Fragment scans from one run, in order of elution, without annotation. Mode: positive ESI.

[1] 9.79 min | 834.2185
166.1263 25
168.1044 19
169.1322 27
223.0635 44
225.0459 36
267.0081 24
281.0550 62
282.0504 20
283.0410 45
299.0594 81
299.1367 34
341.0073 19
355.0306 19
355.0678 87
355.0943 29
356.0730 19
357.0656 36
371.0995 100
372.1080 46
373.0918 36
401.9935 23
429.1001 36
445.1579 31
446.1128 26
448.1292 22
792.9897 20
796.8865 17
834.2250 54

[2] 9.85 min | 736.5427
307.1158 24
383.1331 27
384.1400 18
439.1900 12
439.2138 15
440.2114 6
473.3218 9
495.2606 33
496.2595 6
551.3370 26
553.3641 6
607.3876 41
608.3876 17
609.4283 7
647.4464 9
662.9399 7
663.4529 52
664.4492 9
666.4781 7
668.3046 8
692.4113 6
713.9108 7
722.3975 9
723.3711 7
732.4963 7
733.4887 14
734.6536 9
736.5436 100

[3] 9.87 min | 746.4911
83.0589 28
84.0424 29
84.0609 6
85.0458 6
85.0773 14
86.0948 7
87.0897 5
258.0109 7
383.1353 19
384.1497 9
439.2014 38
440.2005 17
495.2638 51
496.2645 36
497.2740 8
509.2687 6
551.3248 34
552.2678 7
552.3365 6
607.3877 49
608.4043 6
619.3909 6
663.4473 100
663.5103 8
664.4507 45
665.4448 10
685.4299 13
686.4312 9

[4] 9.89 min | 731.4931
198.8640 4
287.1420 9
383.0884 5
383.1431 19
439.2009 9
462.3382 7
495.2632 8
504.3122 5
551.3159 7
608.3807 15
648.4665 9
663.4527 8
671.5900 8
679.5405 6
685.4473 5
686.4353 68
687.3278 2
687.4432 100
687.6251 4
688.4128 7
688.4542 12
689.4525 6
692.9639 4
720.3600 5
728.4845 17
729.4497 5
729.5685 6
731.4880 57

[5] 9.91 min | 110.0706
97.0089 23
110.0717 100

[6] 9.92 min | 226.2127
90.9770 49
97.0980 21
158.9609 57
167.1209 12
167.1780 2
191.1368 12
226.2148 100

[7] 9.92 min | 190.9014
118.9462 45
150.9563 100
174.1132 96

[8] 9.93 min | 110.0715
82.9379 18
110.0714 100

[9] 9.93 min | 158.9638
86.0976 11
90.9760 100
145.9771 13
158.9630 10

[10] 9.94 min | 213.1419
113.0122 19
153.0973 15
153.1643 13
170.0723 17
182.0505 14
195.1306 19
197.1078 24
213.1406 100

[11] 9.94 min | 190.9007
110.0577 80
133.0790 39
149.0783 90
151.0921 75
173.0620 56
173.0813 84
181.0015 100
189.1181 58

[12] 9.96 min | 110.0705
99.5107 13
110.0698 100

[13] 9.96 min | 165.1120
81.0434 4
106.0647 5
107.0639 11
124.0844 16
125.0810 13
129.9785 5
148.0856 8
165.1126 100

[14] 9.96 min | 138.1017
97.0736 8
110.0624 12
121.0736 11
122.0723 15
138.0997 100

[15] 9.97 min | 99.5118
76.9315 9
79.0022 18
79.9973 9
87.0033 25
88.0032 87
89.0009 2
91.0428 5
94.0320 3
97.0085 100
97.9525 8
98.0061 25

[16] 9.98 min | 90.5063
78.9969 10
79.9963 17
83.9968 15
84.1046 2
87.0043 30
88.0036 100
88.9998 9

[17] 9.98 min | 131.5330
86.0948 18
101.1394 4
103.9474 9
109.0209 16
111.0183 100
112.0169 26
112.9646 17
113.9647 22
115.9651 10
116.9791 12
117.9554 7
118.0318 17
119.0192 19
120.9662 60
121.9615 7
121.9780 23
124.9629 23
126.9681 28

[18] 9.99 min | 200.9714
99.9675 18
113.9616 14
115.9750 29
127.9706 17
128.0014 22
130.9667 21
131.9738 21
133.9753 31
137.9613 21
138.9757 12
139.9588 20
141.9332 33
149.9840 25
155.9784 18
156.9773 14
158.9631 20
159.9432 23
159.9691 56
177.9518 6
178.0201 3
179.9807 33
182.9626 52
185.8609 17
190.9986 16
195.9924 8
197.9828 10
200.9706 100

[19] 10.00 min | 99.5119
74.9382 50
77.9982 85
79.0010 31
82.9957 14
83.9971 14
84.9945 34
87.0026 74
88.0015 100
89.0005 51
89.9631 26
90.9964 22
95.9319 24
97.0058 34
98.0042 53

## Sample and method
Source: Homo sapiens
Instrument: maXis
Method: C18 reverse phase, ESI positive, maXis
Clinical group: healthy, caries free
Dentition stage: Mixed
Material: saliva
Extract: methanol-water (4:1)
Data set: Children Saliva
Repository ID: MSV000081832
